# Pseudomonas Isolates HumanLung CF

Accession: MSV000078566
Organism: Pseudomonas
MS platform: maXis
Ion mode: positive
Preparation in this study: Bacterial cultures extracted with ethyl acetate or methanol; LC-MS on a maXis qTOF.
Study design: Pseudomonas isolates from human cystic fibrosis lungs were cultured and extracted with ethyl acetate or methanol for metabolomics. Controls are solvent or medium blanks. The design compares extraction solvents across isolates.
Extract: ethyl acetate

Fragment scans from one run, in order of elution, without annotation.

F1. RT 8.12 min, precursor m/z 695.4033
strong (>30%): 551.5046 552.5043 692.5229
medium (5-30%): 693.5203 282.2799 553.5123 659.2773 239.2396 397.7960 365.2043 443.8290 510.2907 511.8561 428.7470

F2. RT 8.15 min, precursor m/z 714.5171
strong (>30%): 577.5184
medium (5-30%): 578.5222 239.2411 327.2652 339.7135 524.5844 95.0844 135.1160 220.1783 265.2570 689.9816
weak (<5%): 519.4155 570.4579 124.1179

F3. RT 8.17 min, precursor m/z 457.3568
strong (>30%): 267.1836 337.1915 130.9985 129.9893 386.8051 455.2483 423.8299 430.8925 441.3053 455.2908 390.1307 152.9998 325.3101 360.8978

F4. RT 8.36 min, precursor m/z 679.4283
strong (>30%): 637.3043 639.3120 638.3079 652.4961 550.8481 133.0904 266.1434 581.2372 621.9297 426.2495 349.9327 476.1196 603.5292 630.8787

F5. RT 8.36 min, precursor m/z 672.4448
strong (>30%): 669.9576 601.3635 670.4530 287.1719 643.4703 267.1234 156.0666 299.1705 562.3547 628.4272 658.4379 199.0989 670.1490 269.1316

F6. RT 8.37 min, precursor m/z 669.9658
strong (>30%): 323.1873 135.1736 549.3091 644.6014 274.2249 668.4105 166.0936 476.1935 205.1496 217.1034 661.9226 285.1389 180.1042 340.9060

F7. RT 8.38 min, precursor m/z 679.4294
strong (>30%): 637.3097 535.4738 135.0047 536.4747 580.8784 677.3928 677.2499 474.9565 558.4073 129.0560 154.1040 337.0310 582.2345 145.0164

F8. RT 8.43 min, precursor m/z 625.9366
strong (>30%): 625.9373 617.9276 420.2285 624.3813 474.4155 572.7698 221.1388 617.4250 265.9685 618.3926
medium (5-30%): 102.0657 351.3155 166.0887 177.1102

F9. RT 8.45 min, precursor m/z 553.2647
strong (>30%): 371.0983 281.0548 223.0665 527.9802 551.2046
medium (5-30%): 372.0996 373.1052 475.5081 418.3257 550.6196 134.0656 218.9133 551.3588 513.0137

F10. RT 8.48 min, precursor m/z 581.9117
strong (>30%): 581.9082 580.3446 166.0938
medium (5-30%): 243.1475 254.1419 395.2209 508.8672 573.4220 579.4322 122.0605 573.3990 573.8890 564.7977 381.3069

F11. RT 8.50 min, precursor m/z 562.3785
strong (>30%): 560.1342 559.1320 559.8857 551.8814 560.4324
medium (5-30%): 439.2485 254.1387 560.5169 132.9896 408.2177 364.2280 166.0913 125.1019 447.9848

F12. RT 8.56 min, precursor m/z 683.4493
strong (>30%): 164.0092 523.4711 120.9664
medium (5-30%): 109.1032 545.4568 120.0594 131.0599 226.9463 409.1385 211.2030 428.1375 679.4669 273.1816 516.9557

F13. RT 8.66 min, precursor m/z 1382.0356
strong (>30%): 549.4869 550.4955
medium (5-30%): 523.4691 552.4998 577.5198 691.5107 46.9164 166.0144 455.2833 524.4730 514.4799 536.7078 325.9743 735.4717

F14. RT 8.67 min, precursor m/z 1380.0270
strong (>30%): 549.4839 550.4908
medium (5-30%): 690.5057 686.4680 577.5145 691.5127 551.5095 712.4896 523.4880 664.4853 734.4755 393.2179 286.2357 545.4412

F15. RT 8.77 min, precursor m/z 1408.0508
strong (>30%): 549.4852 577.5140 575.5038 578.5214 713.4931
medium (5-30%): 550.4913 576.5055 712.4781 690.5120 714.4875 1402.9861 579.5224 763.5328 551.4977

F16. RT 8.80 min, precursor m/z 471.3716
strong (>30%): 351.2045 463.3232 463.8347 469.3822 351.6967 176.1189 304.1132 340.2057 453.3797 374.7194 210.1219 406.6961 221.1422 445.7688

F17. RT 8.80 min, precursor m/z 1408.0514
strong (>30%): 549.4828 575.5026 577.5226
medium (5-30%): 576.5026 550.4900 691.5102 551.4972 718.5467 713.4855 716.5134 1408.0322 690.5065 549.8799 221.0801

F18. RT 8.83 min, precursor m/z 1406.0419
strong (>30%): 549.4872 575.4995 577.5155 550.4858 576.5048
medium (5-30%): 712.4821 716.5277 1401.9841 690.5082 760.4837 717.5363 483.1144 691.5024 881.7678

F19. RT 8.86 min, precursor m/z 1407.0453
strong (>30%): 549.4868 575.5048 576.5080 550.4886
medium (5-30%): 577.5193 716.5147 690.4992 551.4959 712.4810 717.5339 578.5174 691.4991 579.5114 436.2577

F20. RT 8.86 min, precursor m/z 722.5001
strong (>30%): 577.5136 578.5196 718.5310 719.5360
medium (5-30%): 579.5249 720.5444 722.4956 339.2904 239.2398 580.5259 135.1159 265.2590 282.2827 576.5074

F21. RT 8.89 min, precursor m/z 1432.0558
strong (>30%): 575.5007 576.5046
medium (5-30%): 577.5159 738.5021 712.4806 578.5121 713.4854 716.5223 1429.0060 718.5234 1430.0125 717.5185 760.4754 517.5710

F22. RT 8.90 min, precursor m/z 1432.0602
strong (>30%): 575.5015 576.5064
medium (5-30%): 712.4804 716.5193 577.5132 739.5073 164.0116 738.5003 740.5130 718.5221 578.5276 576.6284 1429.0128 237.2163

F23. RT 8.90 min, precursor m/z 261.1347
strong (>30%): 175.0649 109.9392 173.1262 257.9783 75.0691 114.8391 202.1031 180.9063 176.0656 259.0707 202.0826 147.0652 206.0256 259.1141

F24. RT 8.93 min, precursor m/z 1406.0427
strong (>30%): 549.4874 575.5024 550.4892 1406.0266 576.5045
medium (5-30%): 716.5204 717.5259 577.5131 690.5004 713.4854 712.4889 551.4921 578.5183 313.2728

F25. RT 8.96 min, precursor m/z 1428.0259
strong (>30%): 575.5037
medium (5-30%): 576.5038 738.5007 716.5222 577.5124 712.4865 739.5016 280.2639 717.5304 164.0078 718.5286 713.5009 734.4731
weak (<5%): 695.4594

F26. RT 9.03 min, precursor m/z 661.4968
strong (>30%): 523.4715 524.4757
medium (5-30%): 125.1351 344.1835 192.9618 487.9847 643.9246 111.1126 227.1620 658.3594 659.3622 497.4496 358.1619 521.4529

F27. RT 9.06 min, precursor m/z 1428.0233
strong (>30%): 575.5033 576.5081
medium (5-30%): 712.4846 716.5241 577.5153 717.5186 738.5097
weak (<5%): 740.5150 713.4839 578.5244 718.5538 739.5027 571.4654 280.2619

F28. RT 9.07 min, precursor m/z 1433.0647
strong (>30%): 575.5018 576.5067
medium (5-30%): 716.5197 577.5137 717.5236 579.5234
weak (<5%): 578.5136 718.5275 480.3108 120.9658 740.5345 719.5291 280.2657 738.4998

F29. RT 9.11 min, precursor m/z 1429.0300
strong (>30%): 575.5025 576.5054
medium (5-30%): 716.5195 577.5141 717.5217 712.4904 738.5070
weak (<5%): 164.0107 579.5106 713.4948 480.3093 718.5306 739.5051 549.4693

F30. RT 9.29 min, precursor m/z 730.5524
strong (>30%): 184.0730
medium (5-30%): 728.4755 728.9965 185.0750 591.5369 727.4527 549.4864 95.0926 247.2416 399.2605 124.9991 699.4715 224.7716 186.0725

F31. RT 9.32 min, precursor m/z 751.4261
strong (>30%): 709.3795 710.3811 711.3782 712.3800
medium (5-30%): 693.3487 146.9781 653.3210 149.1329 166.8790 186.1161 490.4751 335.0601 648.6483 740.0438

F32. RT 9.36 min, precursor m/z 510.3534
strong (>30%): 507.3326 232.1268 507.8681 507.7958 465.2516 507.3043 378.9354 223.0983 134.0399 475.3376 336.7739 499.3853 502.3310 507.9683

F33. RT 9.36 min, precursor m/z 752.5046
strong (>30%): 709.3784 710.3820 711.3797
medium (5-30%): 712.3854 713.3838 750.5177 750.0120 386.2287 164.0074 748.9254 475.2292 247.2105 551.4882 702.4114

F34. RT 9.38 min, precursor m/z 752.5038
strong (>30%): 709.3766 711.3774 710.3818
medium (5-30%): 712.3765 750.0195 385.2358 750.5048 146.9779 386.2336 713.3882 573.4774 467.2768 429.4339 750.4094

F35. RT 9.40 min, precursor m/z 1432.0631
strong (>30%): 575.5025 576.5049
medium (5-30%): 577.5143 716.5231 717.5197 578.5140 739.5111
weak (<5%): 718.5342 669.4523 280.2622 265.1796 549.5051 738.5109 311.2605

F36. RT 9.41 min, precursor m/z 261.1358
strong (>30%): 261.1333
medium (5-30%): 175.0647 259.1839 169.8972 188.0701 259.1518 204.8387 203.2044 190.0646 147.0696 175.1212 217.1440 259.2383 118.9128

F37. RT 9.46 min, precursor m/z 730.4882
strong (>30%): 184.0736
medium (5-30%): 591.5319 727.4564 728.4778 728.0098 185.0744 666.5109 512.9626 50.0527 592.5438 353.3039 554.3795 728.9131 152.1488

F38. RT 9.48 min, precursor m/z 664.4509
strong (>30%): 523.4714 662.4500
medium (5-30%): 524.4740 661.9576 144.0786 177.1098 133.0881 347.2873 239.2405 653.9376 661.5218 111.0664 193.1966 335.2460

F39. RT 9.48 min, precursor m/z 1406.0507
strong (>30%): 549.4885 575.5019 576.5046
medium (5-30%): 577.5120 550.4901 551.4998 690.5160 717.5226 552.5057 706.5314 716.5364 311.2668 578.5068 716.2645

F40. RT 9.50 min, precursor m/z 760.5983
strong (>30%): 184.0733
medium (5-30%): 758.5676 757.5397 185.0754 167.9774 756.5700 758.0225 757.5001 441.2418 506.2709 403.2773 479.2243 185.9888
weak (<5%): 686.6099

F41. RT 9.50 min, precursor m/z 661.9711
strong (>30%): 523.4711
medium (5-30%): 524.4729 659.4874 221.1336 221.2269 653.9462 653.4424 421.2300 620.4160 660.2970 265.1810 295.6937 374.2977 211.2045

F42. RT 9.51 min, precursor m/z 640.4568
strong (>30%): 638.4516 637.1465 133.0878 307.2599 637.3712 144.0975 385.2399 627.8375 199.1210 355.0612 357.1978 358.2666 612.3243 336.2555

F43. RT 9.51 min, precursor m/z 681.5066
strong (>30%): 675.9567 678.4825 679.4563 124.0820 212.2519 650.4227 496.7876 678.4429 270.9622 310.2738 675.4575 221.1381 257.0964 659.3846

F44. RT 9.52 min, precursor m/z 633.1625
strong (>30%): 598.4067 372.0956 598.9110 223.0656 371.0989 569.3128 617.4323 599.9163 254.1347 473.4480 631.3774 158.9606 599.3987 397.2396

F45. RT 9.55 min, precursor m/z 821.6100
strong (>30%): 575.5046 819.5601 818.5507 576.5052 311.2655
medium (5-30%): 219.2105 401.0404 819.4509 109.8765 761.4974 675.9405 736.4653 337.2675 247.2452

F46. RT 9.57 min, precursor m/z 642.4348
strong (>30%): 639.9485 640.4470
medium (5-30%): 639.4075 631.4286 631.9332 133.0863 284.2639 283.2618 144.0778 632.4348 601.4630 640.5876 286.1847 303.2418

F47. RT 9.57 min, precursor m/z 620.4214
strong (>30%): 617.9294 618.4324 610.4219
medium (5-30%): 385.3734 469.3490 609.4195 377.2220 146.0943 448.2745 298.1559 166.0858 144.0763 336.2540 365.2077

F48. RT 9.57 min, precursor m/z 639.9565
strong (>30%): 639.9498
medium (5-30%): 637.4632 631.4280 631.9182 254.1425 419.2261 637.1431 637.9675 243.1190 632.4352 503.3112 636.1459 299.2082 490.8457

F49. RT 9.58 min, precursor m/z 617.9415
strong (>30%): 609.4146 133.0854 615.3574 615.4542 419.2291 287.1819 609.9436 221.1414 166.0986 144.0837 183.0400 258.0740 240.1602 122.0647

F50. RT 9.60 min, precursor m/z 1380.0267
strong (>30%): 549.4868 550.4906
medium (5-30%): 690.5010 551.4911 1380.0071 691.5043 454.2983 577.5115
weak (<5%): 524.4728 107.0871 591.4628 487.0491 734.4782 429.6702

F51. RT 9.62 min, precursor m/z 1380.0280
strong (>30%): 549.4870 550.4924
medium (5-30%): 690.5060 1380.0094 551.4980 523.4744 691.5130 552.4993 311.2578
weak (<5%): 452.2816 130.9755 126.9826 760.4895 548.2603

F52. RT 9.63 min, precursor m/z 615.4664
strong (>30%): 609.9191 606.9443 613.3463 576.3654 144.0731 177.1131 615.4578 522.9306 612.3478 232.1268 265.1770 166.0865 336.2526 158.0991

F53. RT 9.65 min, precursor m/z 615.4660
strong (>30%): 613.3403 609.4218 144.0729
medium (5-30%): 177.1097 421.8281 610.4172 604.9276 483.2852 576.3752 358.2632 441.3459 265.1638 613.5468 380.2760

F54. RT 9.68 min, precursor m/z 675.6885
strong (>30%): 338.3413
medium (5-30%): 339.3438 321.3111 340.3408 303.2998 673.4436 109.1019 533.9072 170.1568 163.1524 380.2458 233.2329 285.2024 672.4835

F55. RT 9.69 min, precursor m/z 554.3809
strong (>30%): 551.8895 551.3558 543.8786 552.3937 551.6354 543.3706 552.3513 177.1096 371.2784 144.0761 529.0128 161.1103 544.3690 544.8762

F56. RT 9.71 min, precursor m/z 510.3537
strong (>30%): 507.3307 373.2119 232.1279 499.8578 507.2998 351.7252 240.2372
medium (5-30%): 178.9257 178.1096 275.1151 221.1355 358.2707 364.7368 320.2011

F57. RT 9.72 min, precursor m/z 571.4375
strong (>30%): 562.9183 565.3962 569.3131 565.8936 254.1391 563.4166 499.3673 144.0741 568.8278 244.7953 385.3716 236.1652 336.2487 247.2108

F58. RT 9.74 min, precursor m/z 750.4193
strong (>30%): 709.3825 710.3828 711.3763 712.3821
medium (5-30%): 413.2641 215.1551 146.9824 713.3792 693.3543 418.0158 414.2715 694.3775 695.3528 747.5375

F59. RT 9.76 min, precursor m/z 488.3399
strong (>30%): 488.3353
medium (5-30%): 486.3667 485.2829 477.8415 298.1730 477.3415 351.1979 166.1012 399.3606 161.1331 129.9958 153.0880 361.1549 177.1125

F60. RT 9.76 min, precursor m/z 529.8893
strong (>30%): 521.3667 521.8702 527.4229 522.3682
medium (5-30%): 380.2785 527.3023 210.1142 254.1375 269.2421 525.2960 180.9623 188.0987 295.7009 329.2545
